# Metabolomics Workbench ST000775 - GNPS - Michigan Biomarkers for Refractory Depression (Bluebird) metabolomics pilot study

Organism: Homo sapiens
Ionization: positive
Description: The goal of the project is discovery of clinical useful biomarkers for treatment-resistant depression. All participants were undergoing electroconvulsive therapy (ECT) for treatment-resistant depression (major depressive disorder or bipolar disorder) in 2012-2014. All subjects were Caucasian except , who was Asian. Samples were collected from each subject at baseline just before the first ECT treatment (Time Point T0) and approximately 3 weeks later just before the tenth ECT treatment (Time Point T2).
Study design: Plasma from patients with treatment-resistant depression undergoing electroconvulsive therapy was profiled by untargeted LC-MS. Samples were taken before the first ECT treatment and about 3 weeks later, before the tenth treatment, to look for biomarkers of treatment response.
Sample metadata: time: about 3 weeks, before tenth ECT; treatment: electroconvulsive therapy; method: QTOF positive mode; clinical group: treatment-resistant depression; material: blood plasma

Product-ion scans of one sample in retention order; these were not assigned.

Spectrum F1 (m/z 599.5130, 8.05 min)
(59.0623,24)
(89.0592,3)
(195.0426,5)
(231.1044,8)
(564.5019,13)
(564.5327,14)
(582.5374,3)
(599.5143,100)

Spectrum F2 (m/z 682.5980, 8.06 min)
(88.0766,27)
(369.3717,2)
(496.2505,1)
(552.3297,3)
(553.3296,3)
(609.4044,3)
(646.5977,3)
(646.6277,4)
(664.6016,4)
(664.6364,9)
(665.4296,2)
(665.4589,11)
(665.4908,1)
(682.6005,100)

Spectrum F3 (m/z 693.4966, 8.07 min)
(236.2353,3)
(264.2620,2)
(295.1927,7)
(313.2084,2)
(321.2113,35)
(369.2271,2)
(377.2341,8)
(395.2341,2)
(573.4497,2)
(576.5697,13)
(594.5659,3)
(594.5856,3)
(633.4789,48)
(693.4932,100)

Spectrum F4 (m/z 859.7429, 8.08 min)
(184.0732,20)
(801.6828,100)

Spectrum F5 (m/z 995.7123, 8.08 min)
(184.0732,14)
(801.6824,100)
(995.7091,25)

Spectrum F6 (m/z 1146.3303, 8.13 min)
(281.0516,3)
(341.0156,4)
(355.0684,10)
(371.1010,12)
(429.0869,8)
(445.1254,9)
(503.1031,2)
(550.6289,2)
(551.6416,2)
(823.6608,2)
(823.6882,2)
(1111.2471,2)
(1111.2986,7)
(1146.3282,100)

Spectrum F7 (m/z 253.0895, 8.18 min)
(59.0635,48)
(88.9378,3)
(114.9524,3)
(116.9688,79)
(134.9789,8)
(152.9900,3)
(195.0372,100)
(253.0903,11)

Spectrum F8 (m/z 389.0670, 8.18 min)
(116.9689,29)
(134.9789,4)
(195.0366,100)
(371.0554,21)
(389.0643,7)

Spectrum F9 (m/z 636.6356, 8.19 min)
(59.0618,13)
(264.2675,28)
(282.2800,5)
(337.2790,20)
(339.2894,20)
(339.3082,6)
(430.3821,8)
(556.4811,3)
(578.5542,5)
(600.6216,12)
(601.5187,40)
(618.6245,79)
(619.5246,8)
(636.6359,100)

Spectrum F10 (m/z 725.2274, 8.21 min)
(59.0631,9)
(195.0406,7)
(324.9056,9)
(427.0136,53)
(445.0238,5)
(448.9879,3)
(602.9937,4)
(603.0068,8)
(603.0401,28)
(621.0355,100)
(621.0728,16)
(643.5329,21)
(666.5085,14)
(725.2198,58)

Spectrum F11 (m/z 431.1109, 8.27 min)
(116.9686,15)
(134.9785,3)
(195.0361,71)
(237.0827,100)
(431.1146,9)

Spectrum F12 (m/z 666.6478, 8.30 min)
(59.0626,8)
(264.2701,1)
(282.2798,2)
(300.2918,2)
(318.2984,1)
(337.2733,8)
(369.3403,10)
(590.5758,2)
(630.6042,1)
(630.6259,2)
(631.5651,12)
(648.6286,27)
(664.5074,2)
(666.6459,100)

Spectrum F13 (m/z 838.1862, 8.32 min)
(614.6311,2)
(654.6162,69)
(655.6197,37)
(778.6104,100)
(779.6127,77)
(835.9705,2)
(838.1862,12)

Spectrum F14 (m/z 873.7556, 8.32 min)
(184.0735,18)
(815.6987,100)
(873.7514,15)

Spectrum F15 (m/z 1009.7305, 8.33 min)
(184.0733,13)
(815.7007,100)
(1009.7286,24)

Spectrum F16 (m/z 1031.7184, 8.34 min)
(654.6182,4)
(778.6033,13)
(837.6815,100)
(1014.7807,3)
(1031.7064,21)

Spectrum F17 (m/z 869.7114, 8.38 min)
(184.0728,19)
(654.6105,6)
(655.6208,6)
(675.5251,6)
(778.6103,22)
(779.6225,11)
(809.6598,14)
(811.6115,80)
(837.6860,100)
(838.6866,87)
(839.6667,6)
(841.6177,21)
(842.5950,5)
(842.6256,9)

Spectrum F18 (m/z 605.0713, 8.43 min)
(217.0176,100)
(411.0507,72)
(587.0776,2)
(605.0710,9)

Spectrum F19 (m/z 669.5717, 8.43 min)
(59.0635,16)
(60.0672,1)
(195.0344,2)
(217.0259,2)
(369.3426,1)
(370.3604,4)
(633.6077,3)
(634.4180,3)
(651.6458,4)
(669.5742,100)

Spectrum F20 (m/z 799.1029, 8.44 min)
(184.0736,5)
(217.0180,55)
(393.0343,4)
(411.0458,100)
(587.0512,5)
(587.0778,4)
(605.0754,31)
(781.0679,2)
(781.1005,3)
(799.1047,14)

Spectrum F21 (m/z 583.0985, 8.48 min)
(116.9688,7)
(195.0370,100)
(329.0108,5)
(371.0558,85)
(389.0668,37)
(565.0862,17)

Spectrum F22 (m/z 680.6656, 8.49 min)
(59.0628,23)
(264.2687,3)
(427.0134,1)
(495.2646,3)
(551.3291,2)
(586.6039,1)
(604.6003,6)
(607.3959,4)
(621.0428,1)
(622.6209,1)
(662.6390,2)
(663.4515,11)
(678.4926,1)
(680.6670,100)

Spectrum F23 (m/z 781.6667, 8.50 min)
(282.2810,10)
(306.2729,7)
(385.2786,5)
(404.3118,6)
(598.4971,5)
(630.6222,7)
(720.5897,4)
(721.5081,6)
(721.5903,68)
(722.4872,11)
(722.5515,10)
(764.5216,7)
(764.5438,5)
(781.6578,100)

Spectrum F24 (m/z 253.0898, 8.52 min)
(59.0628,42)
(88.9372,3)
(114.9528,3)
(116.9683,72)
(134.9787,7)
(152.9880,2)
(195.0365,100)
(253.0898,12)

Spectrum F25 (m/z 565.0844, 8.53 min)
(116.9680,3)
(195.0353,25)
(268.9474,3)
(310.9977,5)
(329.0088,12)
(353.0421,2)
(371.0557,100)
(565.0836,9)

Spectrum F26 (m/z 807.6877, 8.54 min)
(59.0636,4)
(184.0733,9)
(430.3379,2)
(431.3333,4)
(534.4205,3)
(624.5727,3)
(645.5286,2)
(670.6152,10)
(746.5959,2)
(747.5486,3)
(747.5991,28)
(748.5477,5)
(805.0750,2)
(807.6771,100)

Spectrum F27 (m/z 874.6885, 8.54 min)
(59.0625,5)
(184.0764,3)
(195.0358,25)
(253.0885,100)
(575.5063,3)
(577.5141,4)
(601.5125,3)
(680.6479,3)
(680.6765,9)
(691.6182,3)
(712.6776,10)
(770.5817,2)
(815.5867,16)
(816.7037,8)

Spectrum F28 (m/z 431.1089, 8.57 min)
(116.9690,15)
(134.9785,4)
(195.0367,66)
(237.0839,100)
(431.1129,8)

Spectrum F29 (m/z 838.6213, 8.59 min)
(184.0735,4)
(217.0194,8)
(626.9924,3)
(644.5922,100)
(655.6213,19)
(761.5219,3)
(773.5259,2)
(773.5607,5)
(778.6079,3)
(779.6110,44)
(780.5394,4)

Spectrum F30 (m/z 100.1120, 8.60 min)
(53.0423,5)
(55.0569,100)
(83.0878,77)
(100.1145,56)
